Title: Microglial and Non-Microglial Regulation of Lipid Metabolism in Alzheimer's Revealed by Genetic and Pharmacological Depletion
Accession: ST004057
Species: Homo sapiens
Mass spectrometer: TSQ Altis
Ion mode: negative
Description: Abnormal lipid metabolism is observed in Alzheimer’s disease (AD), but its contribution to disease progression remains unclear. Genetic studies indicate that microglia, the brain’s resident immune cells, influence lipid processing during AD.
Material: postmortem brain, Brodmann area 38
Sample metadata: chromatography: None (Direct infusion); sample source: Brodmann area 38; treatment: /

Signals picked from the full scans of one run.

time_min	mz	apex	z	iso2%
0.04	892.4	3.0e4	-	-
0.05	978.8	2.2e4	-	-
0.05	831.2	1.6e4	-	-
0.08	673.6	4.3e4	-	-
0.08	777.3	3.9e4	-	-
0.08	911.6	3.2e4	-	-
0.08	645.4	2.9e4	-	-
0.08	731.2	2.8e4	-	-
0.08	982.8	2.6e4	-	-
0.08	699.2	2.5e4	-	-
0.08	650.9	2.2e4	-	-
0.08	980.3	1.6e4	-	-
0.09	755.0	4.5e4	-	-
0.09	613.9	3.8e4	-	-
0.09	626.0	3.1e4	-	-
0.09	651.5	3.0e4	-	-
0.09	613.1	2.9e4	-	-
0.09	740.5	2.7e4	-	-
0.11	696.5	2.7e4	-	-
0.11	996.8	2.2e4	-	-
0.12	858.9	6.7e4	-	-
0.12	868.0	3.7e4	-	-
0.12	991.3	3.7e4	-	-
0.12	959.6	2.9e4	-	-
0.12	657.8	2.7e4	-	-
0.13	866.6	5.1e4	-	-
0.13	897.6	5.1e4	1	-
0.13	865.7	4.8e4	-	-
0.13	965.2	4.4e4	-	-
0.13	988.6	4.2e4	-	-
0.13	941.5	4.2e4	1	-
0.13	703.5	3.9e4	-	-
0.13	814.4	3.8e4	-	-
0.13	692.6	3.5e4	-	-
0.13	977.4	3.5e4	-	-
0.13	704.3	3.3e4	-	-
0.13	640.3	3.2e4	-	-
0.13	925.1	3.2e4	-	-
0.13	926.1	3.1e4	-	-
0.15	669.7	8.1e4	-	-
